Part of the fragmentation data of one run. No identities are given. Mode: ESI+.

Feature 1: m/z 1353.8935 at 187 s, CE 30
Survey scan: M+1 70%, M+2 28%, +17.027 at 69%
#  mz  relative abundance [%]
1  126.003  8.06
2  126.055  26.90
3  153.837  8.17
4  186.076  10.88
5  204.087  28.91
6  222.050  10.54
7  264.269  100.00
8  278.285  42.77
9  282.279  19.75
10  628.637  16.67
11  629.517  9.28
12  646.440  9.44
13  646.647  33.59
14  677.492  11.98

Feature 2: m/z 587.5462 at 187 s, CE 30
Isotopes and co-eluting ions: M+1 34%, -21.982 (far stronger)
#  mz  relative abundance [%]
1  57.071  22.28
2  75.060  15.42
3  83.888  12.67
4  95.086  15.61
5  135.064  13.90
6  313.273  31.71
7  314.276  45.02
8  384.182  14.73
9  411.380  14.38
10  587.546  100.00

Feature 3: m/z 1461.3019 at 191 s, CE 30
#  mz  relative abundance [%]
1  125.000  9.10
2  181.162  7.61
3  184.073  100.00
4  312.969  7.95

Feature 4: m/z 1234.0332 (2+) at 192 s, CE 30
#  mz  relative abundance [%]
1  184.073  100.00
2  350.112  6.31
3  469.262  6.81
4  614.624  9.47
5  654.618  28.54
6  655.613  10.57
7  778.606  37.82
8  827.176  9.14
9  837.686  15.73
10  838.686  9.57
11  866.334  7.76
12  1500.301  8.15
13  1516.536  8.86
14  1911.459  10.00

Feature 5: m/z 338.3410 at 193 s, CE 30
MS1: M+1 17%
#  mz  relative abundance [%]
1  83.086  41.04
2  100.116  30.03
3  222.956  33.25
4  256.262  54.20
5  338.341  100.00

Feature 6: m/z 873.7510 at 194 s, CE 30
#  mz  relative abundance [%]
1  83.104  6.50
2  96.966  5.94
3  140.999  7.13
4  184.073  100.00
5  185.076  9.86
6  196.252  6.46
7  208.043  6.44
8  539.819  7.04
9  557.840  7.78

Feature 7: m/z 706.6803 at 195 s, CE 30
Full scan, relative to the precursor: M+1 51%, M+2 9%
#  mz  relative abundance [%]
1  59.061  100.00

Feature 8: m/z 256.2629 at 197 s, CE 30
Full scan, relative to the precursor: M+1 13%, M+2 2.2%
#  mz  relative abundance [%]
1  87.993  6.67
2  125.108  7.31
3  256.263  100.00

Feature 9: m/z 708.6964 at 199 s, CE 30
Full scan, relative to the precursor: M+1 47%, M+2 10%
#  mz  relative abundance [%]
1  59.061  100.00
2  147.946  2.01
3  264.268  3.54
4  277.959  2.38
5  347.682  2.21
6  421.714  2.64
7  618.213  2.26
8  650.619  2.20
9  683.836  2.88

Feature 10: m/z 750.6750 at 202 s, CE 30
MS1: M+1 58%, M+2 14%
#  mz  relative abundance [%]
1  86.097  2.77
2  88.113  100.00
3  291.118  2.37
4  318.088  2.55
5  460.238  2.64
6  617.542  2.65

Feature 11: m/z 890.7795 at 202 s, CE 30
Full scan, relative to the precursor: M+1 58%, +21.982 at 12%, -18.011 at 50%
#  mz  relative abundance [%]
1  67.055  40.01
2  69.071  42.31
3  71.087  28.37
4  81.071  62.50
5  83.086  45.78
6  95.086  57.86
7  121.101  37.11
8  135.116  55.32
9  149.951  27.20
10  184.073  59.38
11  243.209  43.70
12  261.220  100.00
13  352.398  31.91
14  577.516  70.90
15  599.502  42.68
16  644.984  38.40
17  811.805  36.96

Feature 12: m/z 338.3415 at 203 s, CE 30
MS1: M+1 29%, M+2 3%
#  mz  relative abundance [%]
1  69.071  40.94
2  71.086  36.82
3  81.071  43.65
4  83.086  43.53
5  97.102  79.35
6  114.091  33.96
7  123.832  31.25
8  149.131  34.25
9  256.263  59.96
10  321.315  41.65
11  338.341  100.00

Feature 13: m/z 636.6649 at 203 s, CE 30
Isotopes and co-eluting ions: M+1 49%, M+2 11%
#  mz  relative abundance [%]
1  57.071  3.03
2  69.071  3.90
3  71.086  2.11
4  83.086  3.24
5  97.102  5.30
6  111.117  3.07
7  268.299  100.00
8  286.310  12.29
9  368.388  29.35
10  618.654  23.80
11  636.662  2.46

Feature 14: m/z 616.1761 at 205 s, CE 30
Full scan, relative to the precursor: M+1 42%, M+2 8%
#  mz  relative abundance [%]
1  85.943  41.97
2  89.060  48.88
3  97.936  39.38
4  209.076  44.29
5  218.081  36.60
6  557.162  84.03
7  616.172  100.00

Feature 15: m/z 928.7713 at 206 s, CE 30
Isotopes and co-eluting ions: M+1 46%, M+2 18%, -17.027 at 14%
#  mz  relative abundance [%]
1  64.409  6.91
2  77.805  7.56
3  102.391  8.39
4  184.073  100.00
5  243.432  8.75
6  506.673  9.49

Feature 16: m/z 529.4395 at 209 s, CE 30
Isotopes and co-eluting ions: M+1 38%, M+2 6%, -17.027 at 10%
#  mz  relative abundance [%]
1  68.907  2.87
2  88.113  18.93
3  102.128  100.00
4  204.091  3.40

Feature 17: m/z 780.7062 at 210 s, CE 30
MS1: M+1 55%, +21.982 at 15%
#  mz  relative abundance [%]
1  57.071  83.45
2  69.071  70.07
3  71.086  91.41
4  81.071  100.00
5  83.086  64.89
6  85.102  69.82
7  95.086  88.92
8  109.102  70.41
9  123.027  53.12
10  135.117  53.81
11  184.073  50.93
12  299.764  51.66
13  358.841  47.63
14  370.384  52.98
15  394.042  52.98
16  481.417  52.69
17  509.456  69.78
18  521.459  77.20

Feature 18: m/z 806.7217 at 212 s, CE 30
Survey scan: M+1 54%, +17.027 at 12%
#  mz  relative abundance [%]
1  57.071  33.62
2  95.086  59.33
3  184.073  75.20
4  255.777  45.46
5  302.992  59.91
6  303.224  47.80
7  535.472  100.00
8  542.596  49.10
9  547.468  56.40

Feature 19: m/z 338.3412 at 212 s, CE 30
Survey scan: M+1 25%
#  mz  relative abundance [%]
1  62.031  20.52
2  66.029  21.36
3  69.071  45.29
4  81.071  45.07
5  83.086  44.65
6  95.086  43.97
7  97.102  54.25
8  256.262  43.80
9  321.316  51.22
10  332.896  30.05
11  338.340  100.00

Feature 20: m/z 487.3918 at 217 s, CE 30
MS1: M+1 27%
#  mz  relative abundance [%]
1  53.962  2.82
2  88.113  100.00
3  102.128  43.09
4  251.994  3.62

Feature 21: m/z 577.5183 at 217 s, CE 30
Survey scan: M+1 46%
#  mz  relative abundance [%]
1  55.055  36.04
2  57.071  86.47
3  67.055  37.57
4  69.071  64.60
5  71.086  60.50
6  81.071  71.00
7  83.086  65.72
8  85.102  43.95
9  95.086  81.45
10  97.102  38.16
11  109.102  52.93
12  111.117  33.08
13  121.101  21.13
14  123.117  38.11
15  135.117  25.24
16  218.798  12.00
17  410.981  13.84
18  577.517  100.00

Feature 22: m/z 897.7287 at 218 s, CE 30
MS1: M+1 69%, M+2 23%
#  mz  relative abundance [%]
1  91.552  100.00
2  106.263  14.93
3  211.079  13.67
4  685.697  18.40

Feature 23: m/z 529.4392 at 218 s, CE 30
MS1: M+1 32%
#  mz  relative abundance [%]
1  55.799  3.53
2  59.336  3.12
3  70.240  2.90
4  88.113  15.89
5  91.552  24.26
6  91.558  7.39
7  102.128  100.00

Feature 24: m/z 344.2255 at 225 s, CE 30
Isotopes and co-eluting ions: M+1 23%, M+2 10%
#  mz  relative abundance [%]
1  60.907  2.71
2  88.076  3.55
3  88.907  2.96
4  115.147  2.53
5  141.015  3.20
6  185.080  2.58
7  241.236  5.01
8  254.232  2.52
9  284.294  100.00

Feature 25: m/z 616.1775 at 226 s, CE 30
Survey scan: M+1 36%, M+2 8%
#  mz  relative abundance [%]
1  56.091  45.75
2  70.284  47.73
3  71.735  54.49
4  75.813  60.99
5  75.851  49.83
6  91.555  90.87
7  94.748  58.20
8  185.384  70.85
9  187.424  54.69
10  312.599  60.74
11  429.351  60.84
12  486.878  58.69
13  616.179  100.00

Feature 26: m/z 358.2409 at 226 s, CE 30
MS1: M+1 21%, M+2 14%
#  mz  relative abundance [%]
1  70.756  42.07
2  76.680  54.25
3  88.113  60.25
4  91.552  100.00
5  99.384  51.17
6  130.489  56.64
7  130.621  48.34
8  292.414  58.25

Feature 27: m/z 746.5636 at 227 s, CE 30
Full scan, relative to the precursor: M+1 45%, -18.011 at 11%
#  mz  relative abundance [%]
1  55.387  40.41
2  74.217  48.10
3  89.061  79.64
4  91.550  80.32
5  91.556  100.00
6  115.804  50.68
7  138.143  49.34
8  215.574  53.61
9  732.052  64.79

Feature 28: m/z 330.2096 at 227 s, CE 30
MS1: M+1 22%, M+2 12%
#  mz  relative abundance [%]
1  70.615  61.77
2  71.495  59.96
3  75.694  66.85
4  83.914  68.02
5  91.551  81.88
6  91.556  100.00
7  97.589  63.23
8  115.589  60.35

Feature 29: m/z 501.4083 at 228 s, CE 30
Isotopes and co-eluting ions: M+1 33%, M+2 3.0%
#  mz  relative abundance [%]
1  50.118  2.33
2  51.589  2.47
3  75.279  2.88
4  79.459  3.87
5  85.284  3.34
6  88.113  59.86
7  91.554  14.56
8  95.160  3.01
9  102.128  100.00
10  180.319  3.61
11  298.888  3.40

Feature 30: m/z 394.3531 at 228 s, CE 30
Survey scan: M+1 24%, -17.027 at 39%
#  mz  relative abundance [%]
1  56.934  49.66
2  57.071  52.59
3  71.086  54.93
4  89.061  65.09
5  120.159  50.05
6  131.138  58.40
7  133.086  87.94
8  159.906  55.57
9  168.915  49.78
10  195.123  100.00
11  209.118  75.15
12  327.806  53.66
13  382.148  58.45

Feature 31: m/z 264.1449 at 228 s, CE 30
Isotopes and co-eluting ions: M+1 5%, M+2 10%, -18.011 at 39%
#  mz  relative abundance [%]
1  97.969  42.90
2  116.053  100.00
3  136.879  38.04
4  172.115  98.54

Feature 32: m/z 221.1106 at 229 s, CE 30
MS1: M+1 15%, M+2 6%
#  mz  relative abundance [%]
1  75.406  8.22
2  83.385  8.11
3  86.644  8.47
4  88.161  7.55
5  91.551  22.36
6  102.501  9.28
7  105.402  8.08
8  108.376  8.57
9  139.202  11.96
10  221.110  100.00

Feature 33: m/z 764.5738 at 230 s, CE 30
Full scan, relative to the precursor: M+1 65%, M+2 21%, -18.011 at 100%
#  mz  relative abundance [%]
1  102.128  100.00
2  350.286  16.93
3  423.877  19.18
4  452.251  17.69

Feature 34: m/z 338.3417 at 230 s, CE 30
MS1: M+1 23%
#  mz  relative abundance [%]
1  57.071  41.21
2  69.071  29.71
3  71.086  21.98
4  83.086  45.83
5  95.086  26.12
6  97.102  52.44
7  101.060  17.48
8  114.092  18.14
9  135.116  17.09
10  163.149  19.62
11  183.120  18.46
12  200.243  19.35
13  256.263  32.93
14  321.314  34.52
15  338.340  100.00

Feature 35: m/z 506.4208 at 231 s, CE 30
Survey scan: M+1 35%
#  mz  relative abundance [%]
1  61.503  5.46
2  61.977  6.35
3  88.113  100.00
4  91.552  8.06
5  107.438  6.15
6  111.557  6.67
7  167.442  7.34
8  375.969  7.04

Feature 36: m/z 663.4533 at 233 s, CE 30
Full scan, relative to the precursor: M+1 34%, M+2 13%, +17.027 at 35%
#  mz  relative abundance [%]
1  63.911  33.01
2  193.882  38.23
3  311.074  38.43
4  439.204  55.57
5  495.265  100.00

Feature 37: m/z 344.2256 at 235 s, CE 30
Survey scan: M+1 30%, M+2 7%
#  mz  relative abundance [%]
1  241.235  7.66
2  248.035  3.65
3  248.095  3.96
4  284.295  100.00

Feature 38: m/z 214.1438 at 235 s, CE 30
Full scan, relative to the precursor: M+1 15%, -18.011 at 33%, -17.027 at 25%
#  mz  relative abundance [%]
1  60.891  19.20
2  110.097  28.96
3  156.102  98.19
4  168.138  80.27
5  214.143  100.00

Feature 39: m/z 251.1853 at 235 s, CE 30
#  mz  relative abundance [%]
1  59.050  50.63
2  68.181  7.37
3  70.631  6.67
4  71.808  7.64
5  84.010  7.19
6  143.211  8.91
7  149.023  100.00

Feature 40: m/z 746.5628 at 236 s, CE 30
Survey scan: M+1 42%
#  mz  relative abundance [%]
1  54.030  62.30
2  57.071  91.16
3  89.060  93.31
4  114.007  79.30
5  157.143  83.84
6  199.210  86.57
7  349.153  97.22
8  445.212  86.33
9  525.583  93.46
10  596.055  100.00
11  672.200  88.09

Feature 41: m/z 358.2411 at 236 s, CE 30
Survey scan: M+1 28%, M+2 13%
#  mz  relative abundance [%]
1  58.017  69.87
2  85.017  97.07
3  88.113  94.19
4  114.015  86.52
5  173.215  100.00
6  219.123  90.23
7  242.282  90.33

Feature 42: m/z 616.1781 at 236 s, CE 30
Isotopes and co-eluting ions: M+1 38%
#  mz  relative abundance [%]
1  79.069  51.51
2  89.060  65.19
3  105.937  56.20
4  133.086  73.10
5  163.066  58.79
6  303.014  57.18
7  343.961  58.54
8  354.680  53.71
9  405.394  65.92
10  482.014  73.97
11  616.170  100.00

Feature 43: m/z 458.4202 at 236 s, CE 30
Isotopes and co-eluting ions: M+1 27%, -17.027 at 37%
#  mz  relative abundance [%]
1  56.879  9.75
2  59.061  51.56
3  64.325  10.17
4  67.786  12.37
5  88.113  100.00
6  108.446  13.90
7  154.356  12.96
8  196.902  12.73
9  442.644  14.51

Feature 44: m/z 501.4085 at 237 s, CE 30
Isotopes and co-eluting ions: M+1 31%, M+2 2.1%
#  mz  relative abundance [%]
1  60.082  2.88
2  88.113  79.79
3  102.128  100.00
4  115.982  3.25

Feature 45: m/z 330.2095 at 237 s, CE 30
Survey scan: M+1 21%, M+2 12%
#  mz  relative abundance [%]
1  63.083  80.86
2  120.851  88.96
3  124.873  91.70
4  162.939  100.00

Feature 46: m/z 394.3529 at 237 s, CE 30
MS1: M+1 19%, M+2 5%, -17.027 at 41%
#  mz  relative abundance [%]
1  67.928  36.01
2  67.973  35.79
3  85.999  41.14
4  89.060  100.00
5  117.008  44.24
6  195.124  48.51
7  200.776  40.65
8  268.279  41.02

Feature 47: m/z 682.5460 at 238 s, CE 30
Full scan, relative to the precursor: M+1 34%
#  mz  relative abundance [%]
1  87.018  85.35
2  316.303  100.00
3  388.192  82.76
4  411.484  83.06
5  482.177  94.34
6  583.926  92.92

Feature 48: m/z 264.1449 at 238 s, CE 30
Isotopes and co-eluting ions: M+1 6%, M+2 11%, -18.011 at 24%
#  mz  relative abundance [%]
1  57.071  39.40
2  116.053  100.00
3  172.116  58.79
4  261.025  42.48

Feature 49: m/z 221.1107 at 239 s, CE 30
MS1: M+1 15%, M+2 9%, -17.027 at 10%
#  mz  relative abundance [%]
1  88.002  8.70
2  113.024  15.66
3  150.820  8.71
4  186.996  8.51
5  188.840  8.66
6  199.804  11.24
7  221.111  100.00

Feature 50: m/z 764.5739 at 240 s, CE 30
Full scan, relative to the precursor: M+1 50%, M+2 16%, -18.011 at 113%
#  mz  relative abundance [%]
1  101.017  28.54
2  102.128  100.00
3  269.773  35.30
4  318.051  26.37
5  444.811  28.05
6  476.205  28.96
7  577.429  29.49
8  686.149  32.76
9  712.209  35.35
10  747.378  29.05

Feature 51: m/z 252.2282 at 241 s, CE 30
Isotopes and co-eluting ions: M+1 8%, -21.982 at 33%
#  mz  relative abundance [%]
1  59.198  21.26
2  66.352  22.51
3  73.065  23.91
4  80.429  23.28
5  91.875  24.50
6  102.128  100.00
7  114.460  26.98
8  167.672  26.34
9  207.666  25.29

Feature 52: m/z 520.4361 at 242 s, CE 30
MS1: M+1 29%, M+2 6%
#  mz  relative abundance [%]
1  63.181  16.71
2  65.795  18.29
3  74.844  15.59
4  82.186  16.44
5  88.113  22.40
6  91.556  58.20
7  93.271  23.12
8  95.561  16.71
9  102.128  100.00
10  130.719  20.29
11  196.470  19.15

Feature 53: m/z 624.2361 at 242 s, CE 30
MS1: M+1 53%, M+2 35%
#  mz  relative abundance [%]
1  74.030  35.72
2  88.113  28.64
3  102.128  34.84
4  157.019  32.76
5  165.969  31.74
6  167.055  45.65
7  225.042  84.08
8  239.096  100.00
9  247.749  31.64
10  270.108  43.19
11  497.187  41.06
12  518.171  47.49

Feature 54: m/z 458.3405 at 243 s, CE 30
#  mz  relative abundance [%]
1  58.920  17.02
2  59.061  73.34
3  88.113  100.00
4  297.166  15.89

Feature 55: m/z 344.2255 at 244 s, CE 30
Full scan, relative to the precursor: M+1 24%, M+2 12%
#  mz  relative abundance [%]
1  62.889  2.37
2  105.137  2.80
3  284.295  100.00
4  284.327  3.62
5  293.051  3.14
6  302.025  3.01

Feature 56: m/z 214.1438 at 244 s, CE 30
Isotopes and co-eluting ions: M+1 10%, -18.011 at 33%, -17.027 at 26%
#  mz  relative abundance [%]
1  110.097  28.81
2  156.102  69.04
3  168.138  48.17
4  214.142  100.00

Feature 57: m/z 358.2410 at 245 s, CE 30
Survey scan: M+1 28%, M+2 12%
#  mz  relative abundance [%]
1  67.082  21.66
2  67.779  25.27
3  91.550  64.21
4  91.556  100.00
5  91.843  24.04
6  93.573  24.52
7  117.121  30.22
8  118.357  26.59
9  144.808  31.67
10  181.646  25.90
11  254.949  26.83

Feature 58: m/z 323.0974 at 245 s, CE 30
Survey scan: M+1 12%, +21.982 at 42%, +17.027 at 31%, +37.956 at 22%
#  mz  relative abundance [%]
1  50.955  80.32
2  61.853  81.79
3  62.651  74.56
4  88.132  78.12
5  96.803  73.97
6  139.058  100.00

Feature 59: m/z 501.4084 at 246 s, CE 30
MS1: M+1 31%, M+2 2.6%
#  mz  relative abundance [%]
1  51.044  2.37
2  60.082  2.86
3  88.113  88.18
4  102.128  100.00

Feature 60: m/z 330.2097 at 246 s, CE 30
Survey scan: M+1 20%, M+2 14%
#  mz  relative abundance [%]
1  110.104  100.00
2  202.884  75.44
3  209.037  90.53
4  225.103  93.36

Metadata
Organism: Homo sapiens
Acquired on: Thermo Q Exactive Orbitrap
Sample: material: whole blood; method: reversed-phase C18, positive mode; clinical group: maple syrup urine disease; extract: methanol; disease state: MSUD; chromatography: Reversed phase; Phenomenex Kinetex C18 (30 x 2.1mm,1.7um)
Title: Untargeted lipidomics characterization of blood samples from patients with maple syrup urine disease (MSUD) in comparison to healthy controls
